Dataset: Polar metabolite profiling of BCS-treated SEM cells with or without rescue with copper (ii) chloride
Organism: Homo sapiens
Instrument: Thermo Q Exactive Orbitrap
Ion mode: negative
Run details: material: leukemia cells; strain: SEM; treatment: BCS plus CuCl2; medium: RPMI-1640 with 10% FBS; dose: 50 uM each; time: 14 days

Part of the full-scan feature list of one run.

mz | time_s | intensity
198.986 | 325 | 2.5e6
138.020 | 326 | 5.5e7
170.995 | 326 | 2.3e7
153.992 | 326 | 1.0e7
204.979 | 326 | 1.0e7
246.985 | 326 | 2.4e6
394.944 | 328 | 2.8e7
257.970 | 328 | 2.6e7
155.993 | 328 | 1.6e7
244.974 | 328 | 1.2e7
256.973 | 328 | 5.9e6
260.006 | 328 | 2.9e6
255.979 | 328 | 2.5e6
395.035 | 329 | 6.6e6
87.997 | 329 | 8.7e6
398.967 | 329 | 7.9e6
309.985 | 329 | 7.7e6
321.985 | 329 | 7.4e6
106.996 | 329 | 4.2e6
173.007 | 329 | 3.4e6
155.976 | 329 | 3.1e6
168.045 | 329 | 2.4e6
154.996 | 329 | 2.4e6
395.019 | 330 | 1.9e7
258.004 | 330 | 8.6e6
395.183 | 330 | 5.1e6
394.992 | 331 | 1.9e7
171.988 | 331 | 1.6e7
398.958 | 331 | 8.5e6
138.992 | 331 | 4.0e6
790.867 | 331 | 3.5e6
306.985 | 332 | 5.6e8
123.999 | 332 | 9.6e6
395.050 | 333 | 3.6e6
258.984 | 334 | 4.7e8
122.991 | 334 | 6.2e7
231.990 | 334 | 3.5e7
198.990 | 334 | 2.6e7
151.981 | 334 | 1.2e7
87.884 | 334 | 8.2e6
185.969 | 334 | 7.0e6
98.743 | 334 | 7.0e6
124.987 | 334 | 3.7e6
206.990 | 334 | 3.6e6
174.002 | 334 | 3.4e6
394.965 | 335 | 3.4e9
153.992 | 335 | 1.0e7
87.997 | 335 | 8.6e6
306.967 | 335 | 5.0e6
259.970 | 335 | 3.7e6
138.968 | 335 | 3.0e6
184.023 | 335 | 2.6e6
276.988 | 336 | 4.1e7
154.996 | 336 | 3.7e6
218.990 | 336 | 2.7e6
257.953 | 338 | 1.3e7
258.018 | 338 | 4.1e6
273.976 | 338 | 6.5e7
397.964 | 338 | 4.6e7
197.481 | 338 | 6.2e6
258.097 | 338 | 5.2e6
229.016 | 338 | 2.9e6
168.045 | 338 | 2.3e6
110.991 | 339 | 6.2e7
140.982 | 339 | 2.2e7
87.996 | 339 | 8.6e6
226.009 | 339 | 5.3e6
200.013 | 339 | 3.6e6
235.977 | 339 | 3.6e6
202.987 | 339 | 3.5e6
352.981 | 339 | 3.1e6
391.180 | 339 | 2.8e6
255.981 | 339 | 2.7e6
257.959 | 341 | 1.3e7
258.093 | 341 | 8.7e6
214.995 | 341 | 2.5e6
396.961 | 342 | 2.8e8
791.945 | 342 | 2.3e8
155.000 | 342 | 2.2e7
277.995 | 342 | 6.6e6
232.986 | 342 | 3.9e6
188.984 | 342 | 2.7e6
306.949 | 343 | 2.8e6
110.991 | 344 | 6.0e7
87.885 | 344 | 3.2e7
257.995 | 344 | 2.3e7
257.874 | 344 | 8.9e6
395.000 | 344 | 7.6e6
134.007 | 344 | 4.9e6
201.021 | 344 | 4.3e6
88.107 | 344 | 3.6e6
262.988 | 344 | 3.2e6
153.989 | 344 | 2.7e6
394.896 | 345 | 7.1e6
122.991 | 345 | 5.8e7
139.989 | 345 | 3.0e7
153.992 | 345 | 1.0e7
258.000 | 345 | 9.0e6
162.002 | 345 | 7.3e6
139.985 | 345 | 4.4e6
260.969 | 345 | 2.9e6
108.003 | 345 | 2.3e6
398.810 | 345 | 2.3e6
790.942 | 347 | 6.4e8
795.941 | 347 | 3.9e6
198.002 | 347 | 3.7e6
153.997 | 348 | 3.3e8
172.023 | 348 | 1.2e7
225.997 | 348 | 4.2e6
184.961 | 348 | 2.9e6
94.996 | 348 | 2.8e6
152.984 | 348 | 2.4e6
394.923 | 349 | 1.6e7
395.914 | 349 | 3.3e6
257.937 | 349 | 2.4e6
395.179 | 350 | 5.9e6
112.987 | 350 | 4.6e6
124.987 | 350 | 3.2e6
259.970 | 350 | 3.0e6
139.989 | 351 | 3.2e7
258.088 | 351 | 8.8e6
214.995 | 351 | 2.4e6
262.984 | 352 | 2.9e6
170.991 | 352 | 2.5e6
229.016 | 352 | 2.2e6
394.760 | 354 | 5.2e6
89.024 | 354 | 2.8e7
395.944 | 355 | 4.7e6
75.009 | 355 | 4.3e6
138.002 | 357 | 7.0e6
167.005 | 357 | 5.4e6
94.980 | 357 | 3.9e6
181.992 | 358 | 1.2e7
380.986 | 358 | 3.0e6
394.758 | 361 | 2.3e6
137.104 | 366 | 4.7e6
130.087 | 367 | 6.5e6
89.024 | 369 | 1.5e7
89.024 | 373 | 1.3e7
758.971 | 388 | 1.8e7
760.969 | 388 | 3.5e6
759.974 | 392 | 5.9e6
367.007 | 395 | 3.4e6
272.002 | 404 | 3.6e6
138.020 | 407 | 3.2e6
217.020 | 410 | 4.3e6
728.000 | 416 | 7.1e6
245.015 | 417 | 7.2e6
269.039 | 417 | 3.8e6
362.993 | 418 | 9.3e7
275.013 | 418 | 7.5e7
726.997 | 419 | 2.2e7
537.009 | 421 | 1.9e7
728.995 | 423 | 8.6e6
75.009 | 423 | 5.6e6
129.019 | 423 | 4.5e6
364.991 | 425 | 2.4e8
128.035 | 425 | 3.6e7
120.999 | 425 | 4.6e6
321.001 | 426 | 6.3e6
173.009 | 426 | 1.1e8
147.030 | 426 | 2.9e7
111.009 | 426 | 8.1e6
89.024 | 426 | 5.9e6
146.046 | 426 | 5.3e6
335.062 | 426 | 4.0e6
123.999 | 426 | 3.8e6
165.996 | 426 | 3.4e6
172.025 | 426 | 3.0e6
261.061 | 426 | 3.0e6
159.011 | 426 | 3.0e6
203.037 | 426 | 2.6e6
197.046 | 428 | 1.8e7
274.000 | 428 | 1.6e7
241.035 | 428 | 1.6e7
75.009 | 428 | 1.0e7
87.009 | 428 | 8.3e6
161.009 | 428 | 6.9e6
230.010 | 428 | 5.1e6
179.035 | 428 | 4.9e6
223.025 | 428 | 4.7e6
99.009 | 428 | 2.5e6
263.041 | 428 | 2.4e6
151.040 | 428 | 2.3e6
483.078 | 429 | 3.6e6
351.012 | 431 | 7.4e6
122.085 | 431 | 2.7e6
116.072 | 431 | 2.5e6
126.905 | 431 | 2.4e6
233.030 | 431 | 2.2e6
593.960 | 435 | 3.4e6
305.052 | 435 | 6.2e6
336.020 | 435 | 2.7e6
105.019 | 438 | 1.3e7
114.056 | 438 | 8.4e6
333.019 | 439 | 9.5e6
289.029 | 439 | 4.3e6
242.028 | 439 | 2.7e6
94.981 | 441 | 6.3e6
335.017 | 442 | 1.9e7
219.032 | 444 | 3.7e7
218.035 | 444 | 9.1e6
394.964 | 445 | 5.5e8
257.981 | 445 | 1.7e8
364.991 | 445 | 8.5e7
306.985 | 445 | 8.2e7
153.997 | 445 | 7.4e7
275.013 | 445 | 3.7e7
362.993 | 445 | 3.6e7
138.986 | 445 | 2.9e7
790.942 | 445 | 2.1e7
181.992 | 445 | 2.0e7
169.992 | 445 | 2.0e7
274.000 | 445 | 1.7e7
228.013 | 445 | 1.6e7
138.002 | 445 | 1.5e7
229.987 | 445 | 1.4e7
152.989 | 445 | 1.3e7
119.035 | 445 | 7.3e6
167.005 | 445 | 6.6e6
276.987 | 445 | 6.5e6
350.976 | 445 | 6.4e6
110.991 | 445 | 6.3e6
138.020 | 445 | 6.1e6
758.971 | 445 | 6.0e6
128.035 | 445 | 5.8e6
123.999 | 445 | 5.2e6
426.937 | 445 | 4.9e6
230.010 | 445 | 4.6e6
380.986 | 445 | 4.5e6
260.992 | 445 | 4.0e6
321.001 | 445 | 3.7e6
245.015 | 445 | 3.4e6
122.991 | 445 | 3.4e6
275.979 | 445 | 3.3e6
273.976 | 445 | 3.2e6
120.999 | 445 | 3.0e6
303.974 | 445 | 2.8e6
123.015 | 445 | 2.3e6
233.047 | 447 | 7.5e6
127.004 | 448 | 1.8e7
170.994 | 448 | 1.4e7
94.981 | 448 | 6.9e6
124.988 | 448 | 2.6e6
362.993 | 452 | 3.4e6
190.094 | 454 | 5.3e6
180.067 | 454 | 3.4e6
130.015 | 475 | 2.4e6
94.981 | 477 | 7.1e6
96.970 | 478 | 3.6e6
273.061 | 480 | 2.6e6
335.043 | 481 | 5.5e7
334.047 | 481 | 1.4e7
327.057 | 483 | 5.2e6
328.014 | 484 | 3.6e6
337.059 | 485 | 4.9e7
336.062 | 485 | 1.1e7
163.025 | 485 | 1.4e8
103.004 | 485 | 3.0e7
334.047 | 485 | 2.0e7
336.047 | 485 | 8.1e6
329.073 | 485 | 7.4e6
364.991 | 485 | 3.6e6
339.074 | 487 | 4.9e7
338.078 | 487 | 1.2e7
165.040 | 488 | 5.3e8
75.009 | 488 | 8.3e6
331.088 | 488 | 4.9e6
147.030 | 488 | 2.9e6
136.033 | 490 | 2.5e7
308.067 | 490 | 2.2e7
96.970 | 490 | 7.8e6
313.023 | 490 | 2.4e6
135.030 | 491 | 5.2e8
245.043 | 491 | 4.1e6
117.019 | 491 | 2.3e6
271.067 | 493 | 4.2e6
279.053 | 494 | 1.8e8
309.063 | 494 | 9.1e7
278.057 | 494 | 4.7e7
307.048 | 494 | 3.2e7
98.967 | 496 | 5.0e6
320.998 | 497 | 8.6e6
306.052 | 497 | 7.9e6
88.040 | 497 | 4.3e6
334.059 | 498 | 5.1e6
190.036 | 499 | 5.4e7
88.004 | 499 | 5.5e6
133.014 | 499 | 3.7e6
101.024 | 499 | 3.1e6
160.025 | 499 | 3.0e6
293.051 | 500 | 4.5e6
129.019 | 500 | 3.7e7
191.020 | 500 | 2.8e7
335.043 | 500 | 2.3e7
96.970 | 500 | 1.2e7
85.029 | 500 | 2.6e6
362.054 | 500 | 2.2e6
365.054 | 501 | 9.8e6
334.046 | 501 | 5.7e6
383.047 | 501 | 4.7e6
390.049 | 501 | 3.2e6
391.033 | 502 | 6.3e6
362.041 | 502 | 2.8e6
364.057 | 502 | 2.4e6
363.038 | 503 | 1.2e7
115.004 | 506 | 2.3e6
161.009 | 509 | 2.8e6
139.985 | 509 | 2.5e6
231.051 | 511 | 2.8e6
94.981 | 515 | 7.6e6
369.085 | 519 | 2.5e6
195.051 | 520 | 1.1e7
165.032 | 520 | 3.8e6
164.984 | 520 | 2.3e6
231.062 | 521 | 2.2e6
165.040 | 522 | 8.1e8
339.074 | 522 | 2.5e8
338.078 | 522 | 5.9e7
331.089 | 522 | 1.1e7
129.019 | 522 | 6.6e6
353.070 | 522 | 4.9e6
373.045 | 522 | 3.2e6
75.009 | 524 | 7.7e6
130.051 | 527 | 4.7e6
171.006 | 531 | 3.9e6
307.048 | 532 | 2.7e6
318.096 | 532 | 2.5e6
168.012 | 533 | 4.6e6
94.981 | 536 | 8.8e6
259.046 | 536 | 6.7e6
135.030 | 536 | 3.1e6
245.030 | 536 | 2.9e6
365.054 | 536 | 2.2e6
124.007 | 540 | 2.5e7
163.025 | 548 | 7.3e6
145.062 | 549 | 3.9e7
127.051 | 549 | 3.0e6
323.062 | 553 | 5.4e6
662.104 | 553 | 3.1e6
75.009 | 555 | 6.2e6
261.073 | 558 | 2.9e6
131.046 | 559 | 9.3e6
91.022 | 564 | 2.2e6
188.057 | 565 | 3.3e6
229.976 | 570 | 3.3e6
182.010 | 571 | 4.1e6
315.081 | 573 | 4.6e6
331.072 | 573 | 3.2e6
146.046 | 574 | 2.3e8
128.035 | 574 | 2.9e7
152.060 | 574 | 5.1e6
102.056 | 574 | 3.0e6
214.049 | 577 | 5.5e6
247.046 | 581 | 2.4e6
160.025 | 582 | 3.0e6
96.970 | 583 | 1.2e7
174.041 | 585 | 3.1e7
182.059 | 585 | 1.5e7
244.059 | 585 | 1.1e7
132.030 | 588 | 5.8e6
137.041 | 588 | 4.0e6
75.009 | 594 | 8.2e6
153.997 | 597 | 3.5e7
304.061 | 597 | 2.7e7
197.987 | 597 | 2.1e7
277.944 | 597 | 8.0e6
506.058 | 597 | 7.9e6
503.054 | 598 | 7.0e7
171.006 | 598 | 8.3e6
307.065 | 598 | 2.9e6
111.009 | 604 | 2.7e6
87.009 | 605 | 6.0e6
391.033 | 605 | 3.3e6
164.056 | 605 | 2.2e6
191.020 | 607 | 2.7e7
129.019 | 607 | 1.8e7
209.030 | 607 | 9.1e6
409.043 | 607 | 8.4e6
427.054 | 607 | 5.9e6
401.058 | 607 | 5.9e6
383.047 | 607 | 4.2e6
419.068 | 610 | 3.6e6
147.030 | 610 | 3.0e7
117.019 | 610 | 3.9e6
426.022 | 613 | 3.4e6
606.075 | 614 | 1.3e7
75.009 | 622 | 6.2e6
245.971 | 623 | 2.2e7
145.014 | 625 | 1.2e7
101.024 | 625 | 3.8e6
75.009 | 626 | 6.2e6
103.004 | 634 | 2.8e6
128.035 | 638 | 8.8e6
94.981 | 638 | 8.7e6
172.025 | 638 | 3.8e6
86.025 | 638 | 2.5e6
179.056 | 640 | 3.1e7
105.019 | 640 | 1.0e7
365.054 | 640 | 4.5e6
